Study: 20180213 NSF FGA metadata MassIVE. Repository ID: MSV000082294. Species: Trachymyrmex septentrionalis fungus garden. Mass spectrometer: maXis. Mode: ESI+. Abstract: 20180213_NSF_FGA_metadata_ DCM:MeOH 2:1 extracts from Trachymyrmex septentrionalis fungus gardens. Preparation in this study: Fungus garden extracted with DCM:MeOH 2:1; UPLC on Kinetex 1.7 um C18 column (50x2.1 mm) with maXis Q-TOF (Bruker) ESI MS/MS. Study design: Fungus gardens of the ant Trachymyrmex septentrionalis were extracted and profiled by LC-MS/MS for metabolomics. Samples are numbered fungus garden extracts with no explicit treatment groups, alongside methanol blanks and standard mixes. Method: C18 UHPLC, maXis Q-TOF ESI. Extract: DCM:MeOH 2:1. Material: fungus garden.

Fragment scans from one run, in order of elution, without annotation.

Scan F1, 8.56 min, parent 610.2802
295.206[100]
610.280[25]
296.210[24]
356.114[11]
217.160[10]
189.128[8]
281.154[8]

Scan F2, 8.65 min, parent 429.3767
316.081[100]
167.995[90]
411.354[73]
260.027[58]
149.096[56]
317.075[50]
372.144[46]
263.174[45]
145.104[43]
159.122[41]
197.132[38]
163.109[36]
191.141[36]
427.290[34]
264.180[33]
175.119[33]
109.099[33]
253.199[32]

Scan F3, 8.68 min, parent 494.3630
494.366[100]
117.072[21]
492.269[20]
424.290[18]
216.101[14]
274.143[13]
370.241[12]
476.356[11]
492.461[6]
167.992[6]
477.359[6]
302.184[5]
119.084[5]
135.122[5]
410.270[5]
425.294[4]
124.080[4]
246.108[4]

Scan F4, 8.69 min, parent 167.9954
167.995[100]
135.014[92]
136.022[52]
124.021[30]
109.013[16]
137.009[11]
123.017[10]
108.048[9]
136.050[8]
138.965[8]
124.119[8]
165.978[8]
138.021[8]
139.984[8]
122.004[7]
141.974[5]
140.988[5]

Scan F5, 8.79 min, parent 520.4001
250.142[100]
191.106[40]
278.134[26]
296.154[24]
520.394[17]
408.275[15]
251.147[14]
232.138[14]
149.101[14]
208.127[11]
209.121[10]
196.998[9]
192.112[9]
190.121[8]
101.070[6]
236.119[6]
208.067[6]
237.108[5]

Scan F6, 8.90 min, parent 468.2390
189.127[100]
394.242[57]
412.176[47]
310.309[15]
468.241[15]
395.246[15]
413.176[13]
161.134[13]
190.135[11]
423.363[10]
147.082[10]
175.112[7]
175.017[7]
340.223[7]
412.259[7]
356.111[7]
167.992[7]
421.346[6]

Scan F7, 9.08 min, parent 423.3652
421.353[100]
167.996[56]
109.099[38]
135.120[38]
95.087[34]
123.115[32]
168.992[27]
191.178[24]
121.103[22]
205.188[20]
373.373[20]
203.185[18]
149.136[17]
247.245[16]
169.985[16]
109.116[15]
161.094[14]
185.136[14]

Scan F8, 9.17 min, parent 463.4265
256.260[100]
338.338[55]
257.261[23]
339.342[15]
257.282[14]
177.162[5]
167.987[5]
461.390[5]
340.367[4]

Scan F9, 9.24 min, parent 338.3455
256.262[100]
338.346[16]
257.270[15]

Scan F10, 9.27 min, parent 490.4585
284.304[100]
284.292[95]
420.425[66]
364.374[55]
182.192[33]
285.291[22]
365.372[21]
421.417[17]
252.221[14]
121.098[13]
282.277[11]
135.120[6]
183.197[6]
114.095[6]
123.117[6]
167.986[6]
488.335[6]
447.388[6]

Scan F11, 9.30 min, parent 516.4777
446.440[100]
310.315[81]
447.440[38]
311.312[28]
182.194[26]
516.479[26]
252.232[23]
107.089[9]
135.121[7]
142.122[6]
448.436[6]
251.050[6]
109.104[5]
149.130[5]
254.255[5]
147.116[4]
189.165[4]
108.090[4]

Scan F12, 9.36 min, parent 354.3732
354.374[100]
270.282[25]
352.361[3]
116.108[3]
199.966[2]
204.085[2]
117.114[2]
167.071[2]
269.091[2]
318.324[2]
152.954[2]
183.111[1]
271.295[1]
199.847[1]
341.170[1]
352.306[1]
243.181[1]
278.804[1]

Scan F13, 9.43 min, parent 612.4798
612.479[100]
105.069[50]
199.149[47]
129.072[43]
143.087[42]
610.360[41]
173.129[36]
117.072[36]
131.086[36]
169.114[31]
171.118[30]
183.118[28]
129.051[27]
197.135[25]
155.083[25]
157.100[24]
257.183[23]
209.134[21]

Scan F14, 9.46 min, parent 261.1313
261.128[100]
188.078[16]
259.123[15]
219.138[15]
161.085[14]
186.056[14]
193.105[12]
230.882[11]
218.045[9]

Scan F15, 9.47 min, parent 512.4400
471.373[100]
510.492[79]
107.082[68]
402.262[67]
119.090[66]
125.097[61]
189.158[61]
135.116[57]
121.100[53]
147.121[52]
175.018[52]
168.027[48]
227.183[46]
366.387[45]
262.116[44]
247.124[44]
112.128[43]
122.106[43]

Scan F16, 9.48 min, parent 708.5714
446.356[100]
236.151[83]
474.377[67]
706.530[57]
498.400[37]
428.343[34]
362.342[32]
470.352[30]
594.411[28]
306.141[27]
144.106[25]
237.158[25]
447.358[25]
472.361[23]
260.130[22]
475.374[21]
474.318[20]
480.394[20]

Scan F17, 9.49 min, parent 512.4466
175.023[100]
145.103[53]
159.112[52]
473.376[47]
471.396[46]
465.401[45]
509.361[42]
285.798[38]
442.410[36]
168.002[36]
257.244[36]
147.102[33]
174.166[33]
243.220[33]
107.092[32]
427.274[32]
106.052[31]
424.315[31]

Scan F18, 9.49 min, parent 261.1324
261.129[100]
238.116[11]
179.073[10]
221.185[9]
227.170[8]
244.120[7]
199.144[5]

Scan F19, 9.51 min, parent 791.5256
535.314[100]
511.303[59]
535.270[49]
511.260[45]
615.514[33]
536.318[32]
615.468[23]
512.262[22]
483.313[21]
536.240[20]
616.530[19]
184.061[16]
507.311[14]
789.494[14]
184.082[12]
789.578[11]
616.486[11]
513.330[9]

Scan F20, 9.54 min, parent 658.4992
658.502[100]
656.483[18]
546.374[17]
547.380[9]
434.256[8]
544.356[7]
308.296[4]
655.502[2]
435.250[2]
433.244[2]
545.357[2]
432.245[2]
432.230[2]
322.135[2]
416.245[1]
177.165[1]
548.381[1]
363.346[1]

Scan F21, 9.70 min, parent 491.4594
284.294[100]
366.379[43]
285.300[16]
367.372[15]
366.314[6]
167.993[6]

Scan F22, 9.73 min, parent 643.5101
364.358[100]
177.090[42]
193.121[32]
337.232[29]
386.339[11]
497.381[9]
365.356[7]
338.238[6]
282.283[6]

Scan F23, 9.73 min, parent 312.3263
312.329[100]
310.317[21]
142.127[15]
111.138[11]
133.068[10]
95.050[10]
150.122[9]
229.232[7]
254.174[7]
225.150[7]
245.157[6]
264.237[6]

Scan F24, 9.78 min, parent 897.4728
563.218[100]
619.280[55]
564.228[38]
676.344[35]
163.108[26]
620.287[23]
219.179[20]
675.328[20]
205.110[20]
711.284[17]
565.224[15]
107.043[15]
619.093[14]
220.186[13]
267.117[12]
323.191[12]
270.149[12]
415.127[11]

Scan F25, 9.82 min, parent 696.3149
362.345[100]
529.337[25]
363.349[16]
530.342[11]
531.333[7]
179.180[6]
363.389[6]
694.563[6]
364.366[6]
280.253[6]
575.502[6]
109.102[5]
263.237[5]
334.969[5]
334.313[4]
308.298[4]

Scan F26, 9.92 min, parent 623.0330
623.030[100]
540.011[97]
364.359[85]
477.987[38]
365.361[27]
558.025[26]
393.972[23]
455.997[22]
476.008[17]
289.943[17]
337.336[16]
395.962[15]
415.966[14]
308.292[14]
125.991[14]
331.956[13]
413.976[13]
540.993[13]

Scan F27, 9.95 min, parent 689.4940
689.503[100]
577.378[25]
364.358[14]
579.389[8]
465.240[7]
578.381[6]
330.287[5]
465.294[4]
629.504[4]
362.341[4]
365.370[3]
241.069[3]
467.245[3]
100.120[3]
173.148[3]
466.254[3]
125.026[3]
687.528[3]

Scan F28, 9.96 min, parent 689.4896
689.490[100]
577.363[25]
364.347[13]
578.365[12]
465.243[10]
687.499[7]
577.310[7]
686.559[6]
687.536[6]
257.222[6]
433.300[5]
669.400[4]
577.444[4]
578.320[4]
137.130[3]
162.989[3]
466.267[3]
687.679[3]

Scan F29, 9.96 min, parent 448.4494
448.452[100]
109.106[15]
107.089[13]
167.993[11]
446.444[10]
100.119[10]
142.124[10]
357.367[9]
428.433[9]
137.135[9]
261.267[9]
139.124[8]
305.327[8]
121.102[8]
367.377[7]
135.096[7]
267.253[7]
401.411[7]

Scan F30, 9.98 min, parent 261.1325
261.131[100]
218.161[17]
150.137[14]
204.860[10]
259.151[8]
152.106[8]
161.093[8]
211.885[7]
143.996[5]

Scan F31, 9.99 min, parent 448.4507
222.032[100]
163.150[70]
367.374[69]
139.092[58]
168.018[53]
168.142[51]
111.103[51]
111.125[48]
366.346[47]
366.395[47]
198.193[45]
121.113[45]
117.973[44]
156.137[44]
199.149[44]
331.369[44]
222.074[43]
365.378[43]

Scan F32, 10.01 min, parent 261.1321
261.132[100]
109.102[13]
152.091[13]
218.179[12]
259.169[10]
150.101[9]
194.872[9]
246.189[9]
244.111[9]
172.084[9]
221.206[9]
163.072[7]
215.884[7]
200.858[4]

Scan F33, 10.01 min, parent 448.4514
448.457[100]
147.053[20]
446.431[20]
222.045[20]
128.108[18]
191.181[17]
366.370[17]
144.103[15]
95.090[14]
263.205[13]
228.016[12]
279.208[12]
303.295[12]
364.367[11]
446.370[11]
282.276[11]
407.129[11]
139.114[11]

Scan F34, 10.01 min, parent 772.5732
772.575[100]
335.222[78]
770.582[26]
391.288[25]
770.507[18]
519.368[16]
392.298[16]
384.328[15]
95.081[13]
232.116[12]
769.611[12]
195.000[11]
323.213[10]
265.906[10]
157.109[10]
391.249[10]
336.237[10]
167.993[9]

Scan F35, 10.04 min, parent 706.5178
406.297[100]
362.324[71]
406.345[63]
703.581[59]
446.347[56]
704.575[54]
645.507[50]
703.544[50]
474.361[48]
407.303[40]
280.253[38]
141.113[38]
384.312[37]
704.470[36]
363.327[35]
236.146[34]
331.264[33]
541.379[31]

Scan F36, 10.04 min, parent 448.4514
366.384[100]
247.269[86]
139.111[78]
186.228[67]
122.109[63]
367.380[62]
180.172[57]
193.192[57]
446.303[56]
135.115[55]
168.163[54]
125.127[53]
107.087[52]
262.278[50]
163.149[50]
266.263[50]
126.100[49]
181.154[46]

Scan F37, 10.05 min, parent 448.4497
448.447[100]
366.366[33]
283.306[31]
254.270[28]
107.086[24]
121.098[22]
168.007[21]
100.076[20]
115.094[20]
195.170[19]
212.185[18]
201.044[18]
275.278[17]
167.015[17]
111.076[17]
368.285[16]
157.141[16]
130.119[16]

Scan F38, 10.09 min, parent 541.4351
401.280[100]
401.313[87]
261.128[46]
406.955[32]
114.087[28]
458.462[28]
190.132[27]
499.398[25]
263.155[24]
501.422[24]
401.244[23]
359.262[23]
373.299[23]
243.085[23]
496.380[23]
216.174[22]
259.140[21]
374.388[21]

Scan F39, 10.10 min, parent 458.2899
167.995[100]
123.115[31]
346.166[25]
169.999[15]
208.024[13]
109.103[12]
169.001[12]
111.126[9]
229.200[9]
456.464[9]
164.147[8]
344.265[7]
411.380[7]
276.084[7]
456.434[7]
347.161[7]
149.029[7]
110.087[6]

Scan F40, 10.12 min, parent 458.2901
167.994[100]
346.167[16]
458.293[15]
248.055[10]
109.101[10]
123.123[10]
137.134[8]
169.995[7]
208.023[7]
95.092[7]
234.045[7]
168.998[6]
96.091[6]
107.090[6]
97.103[5]
347.172[5]
162.022[4]
151.151[4]

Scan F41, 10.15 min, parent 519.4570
98.983[100]
490.405[11]
167.997[10]
331.185[9]
100.077[8]
477.374[8]
147.109[7]
307.291[7]
179.102[7]
349.282[7]
149.026[7]
475.395[7]
135.123[6]
228.174[6]
245.228[6]
394.224[6]
128.109[6]
169.999[6]

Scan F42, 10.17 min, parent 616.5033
332.301[100]
616.498[98]
505.358[71]
333.309[48]
165.127[40]
207.113[40]
613.438[36]
195.118[35]
167.993[33]
129.071[32]
111.081[32]
601.521[29]
185.131[28]
269.971[27]
356.088[27]
613.474[27]
310.325[26]
357.343[26]

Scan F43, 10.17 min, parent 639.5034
639.508[100]
310.311[23]
506.297[20]
311.313[18]
98.984[16]
380.351[13]
235.144[13]
124.082[12]
284.290[11]
637.511[9]
149.148[9]
359.252[9]
311.387[9]
637.485[9]
156.139[8]
457.311[8]
239.202[7]
505.293[7]

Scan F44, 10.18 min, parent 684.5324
384.331[100]
259.246[54]
385.337[26]
308.302[22]
135.120[16]
149.138[12]
384.276[11]
386.332[11]
453.229[9]
479.248[7]
260.251[7]
344.275[7]
190.168[6]
125.139[5]
109.103[5]
327.078[5]
454.232[5]
258.238[4]

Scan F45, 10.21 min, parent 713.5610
433.312[100]
434.316[43]
713.553[38]
710.593[14]
711.594[7]
456.379[4]
474.410[4]

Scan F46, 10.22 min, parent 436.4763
354.395[100]
354.359[96]
436.477[36]
355.398[25]
355.361[23]
356.358[4]
356.403[4]

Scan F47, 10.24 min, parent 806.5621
146.980[100]
747.486[57]
623.496[48]
804.578[45]
806.560[38]
624.504[33]
124.085[29]
623.437[26]
601.523[18]
601.473[16]
804.465[15]
683.412[14]
803.531[13]
803.569[12]
625.497[11]
804.654[11]
125.085[9]
624.424[9]

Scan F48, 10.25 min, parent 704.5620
322.168[100]
286.144[98]
350.161[94]
304.153[86]
701.547[69]
701.516[53]
434.303[48]
462.283[44]
702.530[42]
434.261[41]
704.557[39]
245.110[36]
463.306[34]
702.476[33]
435.276[30]
330.256[28]
305.154[22]
323.175[22]

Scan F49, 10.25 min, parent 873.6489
873.642[100]
806.543[14]
871.564[10]
623.509[8]
806.595[8]
871.627[6]
146.967[6]
185.119[6]
623.562[6]
745.547[6]
505.330[6]
181.043[5]
170.969[5]
471.260[5]
107.087[5]
307.182[5]
748.566[5]
804.576[5]

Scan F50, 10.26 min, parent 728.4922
683.408[100]
684.397[66]
479.235[59]
384.357[58]
683.370[57]
605.360[56]
683.480[56]
384.314[54]
606.357[46]
363.379[42]
453.221[40]
684.478[40]
362.368[39]
257.252[38]
353.108[35]
580.344[35]
605.405[34]
379.315[31]

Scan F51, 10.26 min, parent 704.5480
704.547[100]
322.176[97]
701.485[82]
462.270[75]
701.577[55]
701.532[51]
702.518[51]
350.170[47]
286.145[46]
245.122[46]
462.330[44]
304.155[43]
286.170[42]
702.573[42]
330.260[41]
276.170[41]
362.348[37]
702.455[35]

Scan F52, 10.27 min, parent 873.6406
807.572[100]
747.520[55]
806.564[54]
808.592[54]
497.302[48]
806.711[43]
619.455[41]
845.036[40]
427.275[36]
748.456[36]
601.548[35]
807.630[35]
871.642[33]
146.994[32]
232.135[30]
266.915[30]
623.499[28]
146.965[27]

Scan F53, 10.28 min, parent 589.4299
589.425[100]
449.271[50]
587.440[38]
450.276[21]
587.489[21]
151.133[19]
157.100[19]
168.004[19]
309.122[19]
384.351[15]
310.326[15]
172.120[15]
449.332[14]
102.081[14]
586.574[14]
587.536[14]
306.247[14]
336.311[14]

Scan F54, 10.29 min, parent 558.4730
276.228[100]
168.019[23]
277.215[22]
556.706[21]
330.282[20]
333.313[20]
394.309[19]
515.329[19]
282.272[18]
115.967[17]
417.294[16]
310.312[16]
332.303[16]
151.148[15]
310.330[15]
273.158[14]
161.128[14]
301.275[13]

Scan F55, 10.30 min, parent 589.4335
449.275[100]
309.109[73]
365.352[42]
450.303[41]
310.318[38]
167.997[33]
310.122[30]
587.555[29]
407.379[26]
163.145[25]
586.488[25]
299.207[24]
309.183[24]
181.024[22]
297.278[21]
139.073[21]
209.103[19]
238.182[19]

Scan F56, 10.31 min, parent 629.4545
589.466[100]
627.515[89]
332.301[89]
627.579[65]
95.082[63]
183.117[59]
100.090[53]
571.514[52]
449.275[51]
348.300[51]
346.274[50]
126.967[49]
125.076[46]
326.293[46]
627.461[46]
462.332[45]
111.122[39]
126.143[39]

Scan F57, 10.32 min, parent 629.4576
629.465[100]
627.491[14]
223.152[6]
348.285[4]
325.249[4]
309.139[4]
450.278[3]
340.233[3]
589.404[3]
234.114[3]
397.307[3]
559.470[3]
333.291[3]
276.138[3]
157.103[2]
109.074[2]
117.967[2]
191.180[2]

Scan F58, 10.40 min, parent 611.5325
231.094[100]
310.324[95]
210.092[72]
274.117[72]
175.045[68]
327.199[66]
235.014[63]
167.158[59]
609.491[53]
298.194[52]
609.416[51]
257.243[48]
299.265[48]
380.343[48]
283.248[46]
308.292[46]
328.279[45]
278.242[42]

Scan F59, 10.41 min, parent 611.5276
611.535[100]
310.311[14]
124.084[9]
275.184[9]
266.168[9]
168.003[9]
171.994[9]
332.298[9]
139.147[9]
448.292[9]
442.375[9]
372.099[9]
311.301[8]
307.132[8]
257.218[8]
159.960[8]
430.366[8]
609.346[8]

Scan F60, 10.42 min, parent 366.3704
284.297[100]
285.305[57]
102.093[14]
364.362[14]
228.101[12]
135.123[10]
177.139[10]
364.325[9]
284.226[9]
305.150[8]
240.228[7]
265.258[7]
191.008[6]
282.292[6]
283.270[6]
286.008[6]
286.296[6]
298.035[5]

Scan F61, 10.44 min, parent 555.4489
555.451[100]
415.290[31]
401.279[27]
511.384[21]
261.123[21]
553.405[17]
402.274[15]
513.403[14]
218.155[13]
375.213[13]
553.474[12]
552.644[11]
275.140[11]
317.234[11]
277.153[10]
475.420[9]
552.393[9]
233.174[9]

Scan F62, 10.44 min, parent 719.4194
495.272[100]
717.421[99]
551.319[90]
577.506[72]
607.368[69]
663.440[57]
439.190[41]
717.597[41]
716.534[40]
460.372[38]
717.556[37]
651.424[32]
461.200[32]
462.205[30]
498.359[30]
552.328[29]
141.069[27]
498.419[24]

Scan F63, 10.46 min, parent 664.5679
364.356[100]
365.362[28]
362.340[17]
173.139[16]
551.326[15]
495.274[15]
439.200[9]
301.214[9]
255.203[7]
308.294[7]
662.501[6]
133.099[6]
607.385[5]
283.270[5]
282.285[5]
552.313[4]
552.348[4]
662.657[4]

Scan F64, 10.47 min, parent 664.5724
364.354[100]
365.359[21]
495.263[17]
551.302[14]
173.139[14]
282.275[14]
301.222[13]
362.347[13]
363.351[12]
552.328[9]
303.234[7]
382.338[7]
439.216[7]
662.490[6]
607.375[6]
264.237[6]
247.246[5]
167.066[5]

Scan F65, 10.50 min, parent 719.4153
719.426[100]
717.482[31]
717.432[30]
717.556[28]
607.432[23]
717.647[22]
577.553[20]
236.152[20]
331.301[20]
107.088[17]
437.227[17]
222.130[16]
460.406[16]
124.085[15]
583.546[14]
460.376[13]
223.132[13]
603.425[13]

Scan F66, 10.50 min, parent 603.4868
603.482[100]
601.556[44]
167.992[31]
465.299[24]
601.477[23]
600.507[22]
137.141[20]
265.206[19]
549.338[19]
201.126[18]
208.146[17]
350.348[17]
407.415[17]
384.336[17]
190.043[17]
541.498[17]
232.074[16]
191.203[16]

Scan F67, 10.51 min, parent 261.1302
147.055[100]
259.115[87]
157.085[86]
174.859[86]
244.107[80]
138.100[76]
147.092[76]
258.125[73]
242.152[66]
186.048[60]
197.044[55]
246.120[51]
238.882[41]
100.954[27]

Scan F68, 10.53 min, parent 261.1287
261.131[100]
154.078[19]
202.152[19]
117.953[16]
218.093[16]
175.041[16]
190.866[13]
238.880[13]
233.903[10]
216.120[6]

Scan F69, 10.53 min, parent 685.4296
615.482[100]
685.436[76]
616.494[43]
617.494[20]
683.558[13]
683.482[11]
617.536[9]
387.373[9]
158.981[8]
121.115[8]
347.214[8]
617.424[8]
175.160[8]
382.359[7]
683.659[7]
453.433[7]
565.461[7]
301.195[7]

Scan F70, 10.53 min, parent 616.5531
332.289[100]
333.308[34]
236.244[25]
614.576[20]
346.269[18]
312.339[18]
614.492[17]
470.377[17]
349.144[16]
502.516[15]
135.095[15]
475.329[15]
614.331[14]
360.190[14]
515.484[14]
312.313[13]
335.252[13]
147.104[13]

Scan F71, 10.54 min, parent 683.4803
615.491[100]
616.497[59]
617.489[13]
683.489[6]
308.289[5]
386.335[5]
343.242[5]
135.122[4]

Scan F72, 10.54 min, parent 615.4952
615.496[100]
332.285[64]
612.534[26]
613.549[20]
572.528[16]
333.300[14]
310.326[14]
502.500[14]
119.084[13]
269.119[12]
244.109[11]
334.253[11]
613.884[11]
313.347[9]
237.136[9]
386.337[9]
333.366[9]
237.170[8]

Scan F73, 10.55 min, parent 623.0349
623.032[100]
540.006[82]
558.016[51]
475.993[44]
413.972[33]
393.969[27]
477.990[26]
331.951[23]
335.166[22]
395.966[16]
541.006[14]
457.992[14]
291.937[13]
161.139[12]
211.056[12]
288.993[12]
274.937[12]
415.966[12]

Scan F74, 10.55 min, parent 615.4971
332.302[100]
613.467[26]
151.099[23]
315.058[22]
273.180[20]
311.325[20]
215.251[19]
312.316[18]
332.251[18]
613.560[18]
294.302[17]
502.523[17]
218.120[17]
259.237[16]
281.198[16]
502.401[14]
329.272[14]
117.951[14]
